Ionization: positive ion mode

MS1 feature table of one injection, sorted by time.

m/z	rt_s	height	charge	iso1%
647.661	930	1.6e1	-	-
657.620	930	1.2e1	-	-
500.511	930	1.1e1	-	-
207.020	930	9.1e0	-	-
624.647	931	3.4e1	-	-
586.535	931	2.9e1	-	-
498.506	931	2.8e1	-	-
598.535	931	1.9e1	-	-
518.482	931	1.7e1	-	-
102.128	931	1.5e1	-	-
124.968	931	1.2e1	-	-
679.686	931	9.1e0	-	-
526.537	931	4.5e1	-	-
525.522	931	2.8e1	-	-
117.965	931	2.0e1	-	-
457.336	931	1.7e1	-	-
607.607	932	3.2e1	-	-
496.490	932	3.0e1	-	-
577.557	932	2.9e1	-	-
635.640	932	2.8e1	-	-
563.539	932	2.7e1	-	-
571.489	932	1.7e1	-	-
639.670	932	1.7e1	-	-
492.458	932	1.6e1	-	-
582.604	932	3.9e1	-	-
574.536	932	3.7e1	-	-
482.480	932	2.4e1	-	-
645.631	932	2.2e1	-	-
523.505	932	2.0e1	-	-
549.532	932	1.9e1	-	-
587.546	932	1.6e1	-	-
666.702	932	1.6e1	-	-
724.716	932	1.0e1	-	-
524.524	933	5.2e1	-	-
622.638	933	4.8e1	1	45
142.994	933	3.7e1	-	-
616.592	933	3.2e1	-	-
631.595	933	2.7e1	-	-
535.509	933	2.5e1	-	-
610.633	933	4.1e1	-	-
635.630	933	2.3e1	-	-
688.693	933	2.0e1	-	-
652.688	933	1.9e1	-	-
548.525	934	5.2e1	-	-
620.616	934	4.6e1	-	-
284.919	934	3.0e1	-	-
674.671	934	2.6e1	-	-
617.594	934	2.1e1	-	-
100.960	934	1.9e1	-	-
519.469	934	1.0e1	-	-
245.884	934	4.2e1	-	-
616.583	934	3.5e1	-	-
579.569	934	3.3e1	-	-
593.274	934	2.8e1	-	-
690.694	934	2.4e1	-	-
692.710	934	2.0e1	-	-
619.596	934	2.0e1	-	-
513.524	934	1.5e1	-	-
630.603	935	3.5e1	-	-
182.196	935	2.4e1	-	-
561.525	935	1.9e1	-	-
542.578	935	1.7e1	-	-
580.576	935	4.5e1	-	-
534.511	935	3.5e1	-	-
614.556	935	3.3e1	-	-
537.533	935	3.3e1	-	-
567.570	935	2.8e1	-	-
625.656	935	1.9e1	-	-
671.621	935	1.5e1	-	-
167.989	935	1.3e1	-	-
128.957	935	1.0e1	-	-
541.555	936	2.4e1	-	-
484.403	936	2.2e1	-	-
617.416	936	2.1e1	-	-
156.996	936	2.1e1	-	-
661.638	936	2.0e1	-	-
618.431	936	1.8e1	-	-
480.453	936	1.5e1	-	-
183.970	936	1.4e1	-	-
650.661	936	3.8e1	-	-
575.533	936	2.7e1	-	-
555.562	936	2.3e1	-	-
658.630	936	2.1e1	-	-
424.379	936	1.1e1	-	-
149.027	936	1.0e1	-	-
672.651	937	3.3e1	-	-
660.651	937	3.2e1	-	-
506.475	937	2.3e1	-	-
599.411	937	2.1e1	-	-
511.518	937	1.9e1	-	-
556.584	937	1.7e1	-	-
113.520	937	1.2e1	-	-
489.347	937	1.1e1	-	-
136.023	937	9.1e0	-	-
407.335	937	4.5e1	-	-
520.495	937	3.0e1	-	-
593.576	937	3.0e1	-	-
284.914	937	2.6e1	-	-
603.573	937	2.5e1	-	-
589.558	937	2.1e1	-	-
629.582	937	1.5e1	-	-
244.890	937	1.5e1	-	-
619.612	938	2.7e1	-	-
595.599	938	2.6e1	-	-
649.650	938	2.1e1	-	-
468.462	938	1.4e1	-	-
607.609	938	3.5e1	-	-
103.959	938	2.1e1	-	-
636.645	939	4.3e1	-	-
674.652	939	3.2e1	-	-
539.540	939	3.0e1	-	-
586.542	939	2.7e1	-	-
509.501	939	1.9e1	-	-
415.305	939	1.5e1	-	-
483.462	939	1.2e1	-	-
558.518	939	2.6e1	-	-
569.598	939	2.2e1	-	-
486.521	939	1.3e1	-	-
648.648	940	5.0e1	-	-
512.521	940	3.7e1	-	-
573.507	940	2.3e1	-	-
494.478	940	2.2e1	-	-
615.563	940	1.7e1	-	-
472.496	940	1.2e1	-	-
671.644	940	1.1e1	-	-
526.534	940	4.0e1	-	-
429.412	940	2.4e1	-	-
528.560	940	2.1e1	-	-
682.664	940	1.7e1	-	-
540.554	941	5.0e1	-	-
562.539	941	4.6e1	-	-
928.268	941	1.4e1	-	-
623.643	941	2.0e1	-	-
604.580	942	5.0e1	-	-
508.488	942	3.4e1	-	-
486.269	942	2.9e1	2	69
715.209	942	2.1e1	-	-
138.981	942	2.0e1	-	-
953.571	942	1.9e1	-	-
584.509	942	1.7e1	-	-
453.788	942	1.6e1	-	-
521.493	942	1.5e1	-	-
136.026	942	1.3e1	-	-
554.569	942	5.2e1	-	-
245.885	942	2.7e1	-	-
621.614	942	2.7e1	-	-
498.507	942	2.6e1	-	-
520.497	942	2.6e1	-	-
575.535	942	2.4e1	-	-
674.673	942	2.1e1	-	-
429.406	942	2.1e1	-	-
700.687	942	1.6e1	-	-
716.724	942	1.5e1	-	-
137.969	942	1.4e1	-	-
599.509	942	1.2e1	-	-
574.537	943	3.9e1	-	-
560.520	943	3.3e1	-	-
165.993	943	2.4e1	-	-
494.814	943	1.4e1	-	-
224.991	943	9.1e0	-	-
650.663	943	4.1e1	-	-
523.510	943	3.0e1	-	-
511.504	943	2.1e1	-	-
841.529	943	1.9e1	-	-
598.633	943	1.7e1	-	-
906.583	943	1.5e1	-	-
110.522	943	9.1e0	-	-
636.635	944	4.3e1	-	-
588.544	944	3.7e1	-	-
537.522	944	2.8e1	-	-
525.530	944	2.7e1	-	-
763.440	944	2.4e1	-	-
401.294	944	1.7e1	-	-
716.183	944	1.0e1	-	-
660.641	944	3.9e1	-	-
102.128	944	1.9e1	-	-
182.199	944	1.9e1	-	-
939.611	945	4.3e1	-	-
616.575	945	3.6e1	-	-
549.525	945	2.8e1	-	-
142.992	945	2.7e1	-	-
518.473	945	1.4e1	-	-
167.994	945	1.1e1	-	-
149.027	945	9.1e0	-	-
182.969	945	5.2e1	-	-
582.606	945	3.9e1	-	-
563.545	945	3.5e1	-	-
617.588	945	3.2e1	-	-
678.685	945	3.2e1	-	-
642.602	945	2.8e1	-	-
313.246	945	2.3e1	-	-
656.627	945	2.2e1	-	-
680.721	945	1.6e1	-	-
514.535	945	1.4e1	-	-
568.578	946	4.7e1	-	-
546.497	946	3.2e1	-	-
468.445	946	1.4e1	-	-
660.652	946	3.5e1	-	-
633.618	946	2.8e1	-	-
401.284	946	2.4e1	-	-
663.667	946	2.1e1	-	-
675.675	946	2.0e1	-	-
795.561	946	1.1e1	-	-
223.997	947	3.6e1	-	-
658.629	947	3.3e1	-	-
673.646	947	1.7e1	-	-
628.580	947	3.1e1	-	-
182.194	947	2.6e1	-	-
649.643	947	2.3e1	-	-
500.521	947	1.7e1	-	-
484.390	947	1.2e1	-	-
140.997	948	4.6e1	-	-
384.355	948	4.4e1	-	-
581.593	948	3.7e1	-	-
676.676	948	3.6e1	-	-
644.614	948	3.5e1	-	-
560.529	948	3.0e1	-	-
631.595	948	2.7e1	-	-
659.633	948	2.3e1	-	-
583.609	948	2.3e1	-	-
584.622	948	2.1e1	-	-
934.635	948	2.0e1	-	-
484.495	948	1.3e1	-	-
610.625	948	4.5e1	-	-
522.509	948	4.4e1	-	-
510.513	948	3.6e1	-	-
558.512	948	2.5e1	-	-
571.487	948	1.5e1	-	-
183.964	948	1.2e1	-	-
662.662	949	3.6e1	-	-
542.560	949	2.4e1	-	-
482.477	949	2.2e1	-	-
112.089	949	1.7e1	-	-
559.502	949	1.6e1	-	-
524.524	949	4.2e1	-	-
602.568	949	3.9e1	-	-
186.981	949	3.8e1	-	-
565.551	949	3.2e1	-	-
573.519	949	2.7e1	-	-
656.617	949	2.4e1	-	-
596.612	950	4.6e1	-	-
534.504	950	3.9e1	-	-
660.645	950	3.9e1	-	-
616.575	950	3.7e1	-	-
494.473	950	3.1e1	-	-
583.595	950	2.8e1	-	-
498.508	950	2.6e1	-	-
628.569	950	2.5e1	-	-
357.272	950	2.1e1	-	-
523.515	950	1.8e1	-	-
839.509	950	1.8e1	-	-
102.094	950	1.3e1	-	-
438.397	950	9.1e0	-	-
593.589	950	3.6e1	-	-
560.522	950	3.4e1	-	-
631.606	950	3.0e1	-	-
617.580	950	2.9e1	-	-
600.557	950	2.4e1	-	-
284.917	950	1.8e1	-	-
473.348	950	1.7e1	-	-
562.542	951	4.7e1	-	-
551.543	951	3.4e1	-	-
638.660	951	3.3e1	-	-
670.630	951	3.2e1	-	-
245.890	951	2.0e1	-	-
115.965	951	1.8e1	-	-
492.445	951	1.5e1	-	-
584.513	951	1.5e1	-	-
663.482	951	1.4e1	-	-
636.640	951	4.8e1	-	-
688.677	951	3.5e1	-	-
614.563	951	3.5e1	-	-
570.592	951	2.9e1	-	-
605.587	951	2.9e1	-	-
645.621	951	2.7e1	-	-
429.326	951	1.7e1	-	-
140.963	951	1.6e1	-	-
766.502	951	1.4e1	-	-
588.551	952	4.3e1	-	-
642.609	952	3.1e1	-	-
158.966	952	1.1e1	-	-
540.553	952	5.1e1	-	-
145.962	952	2.8e1	-	-
413.281	952	2.6e1	-	-
692.706	952	2.5e1	-	-
625.654	952	2.0e1	-	-
499.514	952	9.8e0	-	-
624.643	953	4.6e1	-	-
572.500	953	3.4e1	-	-
577.550	953	3.2e1	-	-
146.988	953	3.1e1	-	-
569.587	953	2.1e1	-	-
657.610	953	1.8e1	-	-
228.204	953	1.1e1	-	-
548.523	953	5.1e1	-	-
616.585	953	4.9e1	-	-
644.607	953	3.1e1	-	-
182.195	953	2.7e1	-	-
470.481	953	1.6e1	-	-
527.540	953	1.5e1	-	-
146.983	954	3.3e1	-	-
621.621	954	3.2e1	-	-
660.654	954	3.1e1	-	-
535.503	954	2.0e1	-	-
171.154	954	9.1e0	-	-
603.565	954	2.9e1	-	-
401.287	954	2.5e1	-	-
706.731	954	1.9e1	-	-
559.514	954	1.5e1	-	-
492.460	954	1.4e1	-	-
618.604	955	5.1e1	1	62
560.533	955	2.5e1	-	-
532.490	955	2.4e1	-	-
558.503	955	2.0e1	-	-
605.424	955	1.3e1	-	-
648.639	955	3.9e1	-	-
637.654	955	2.5e1	-	-
533.480	955	2.4e1	-	-
675.651	955	2.1e1	-	-
541.558	955	2.0e1	-	-
834.561	955	1.6e1	-	-
478.434	955	1.3e1	-	-
646.628	956	4.1e1	-	-
141.960	956	3.8e1	-	-
537.515	956	2.8e1	-	-
613.538	956	1.4e1	-	-
102.093	956	1.3e1	-	-
717.711	956	9.1e0	-	-
579.576	956	4.6e1	-	-
610.625	956	4.5e1	-	-
526.539	956	4.2e1	-	-
664.671	956	3.1e1	-	-
496.490	956	3.0e1	-	-
473.349	956	1.9e1	-	-
517.450	956	1.4e1	-	-
732.739	956	1.4e1	-	-
136.027	956	1.3e1	-	-
633.613	957	3.2e1	-	-
658.621	957	3.0e1	-	-
586.543	957	3.0e1	-	-
575.535	957	2.8e1	-	-
611.645	957	1.9e1	-	-
661.663	957	1.9e1	-	-
630.602	957	4.7e1	-	-
662.666	957	4.3e1	-	-
565.548	957	3.5e1	-	-
652.676	957	3.2e1	-	-
546.512	957	2.8e1	-	-
686.660	957	2.8e1	-	-
520.486	957	2.5e1	-	-
542.572	957	2.4e1	-	-
506.471	957	2.2e1	-	-
441.330	957	2.0e1	-	-
570.604	957	1.8e1	-	-
933.644	957	1.5e1	-	-
498.516	958	3.2e1	-	-
401.294	958	2.5e1	-	-
615.550	958	2.4e1	-	-
339.354	958	2.0e1	-	-
765.487	958	1.6e1	-	-
720.741	958	1.5e1	-	-
217.107	958	1.4e1	-	-
724.680	958	1.3e1	-	-
582.604	958	5.0e1	-	-
182.970	958	4.8e1	-	-
593.582	958	4.2e1	-	-
510.505	958	3.6e1	-	-
664.683	958	3.6e1	-	-
413.278	958	2.7e1	-	-
408.369	958	1.4e1	-	-
734.752	958	9.3e0	-	-
813.521	959	4.1e1	-	-
690.690	959	3.6e1	-	-
546.502	959	2.9e1	-	-
659.627	959	2.1e1	-	-
507.484	959	2.0e1	-	-
547.502	959	1.8e1	-	-
443.339	959	1.6e1	-	-
808.559	959	1.4e1	-	-
602.560	959	4.1e1	-	-
674.673	959	3.6e1	-	-
223.997	959	3.1e1	-	-
555.569	959	2.7e1	-	-
680.678	959	2.7e1	-	-
704.712	959	2.5e1	-	-
675.638	959	2.5e1	-	-
556.578	959	2.4e1	-	-
585.510	959	1.6e1	-	-
597.629	959	1.5e1	-	-
158.967	959	1.2e1	-	-
715.711	959	1.0e1	-	-
143.965	960	5.1e1	-	-
524.526	960	5.1e1	-	-
595.601	960	4.1e1	-	-
535.504	960	2.9e1	-	-
100.012	960	2.1e1	-	-
638.654	960	4.3e1	-	-
112.522	960	3.1e1	-	-
553.562	960	2.7e1	-	-
532.490	960	2.5e1	-	-
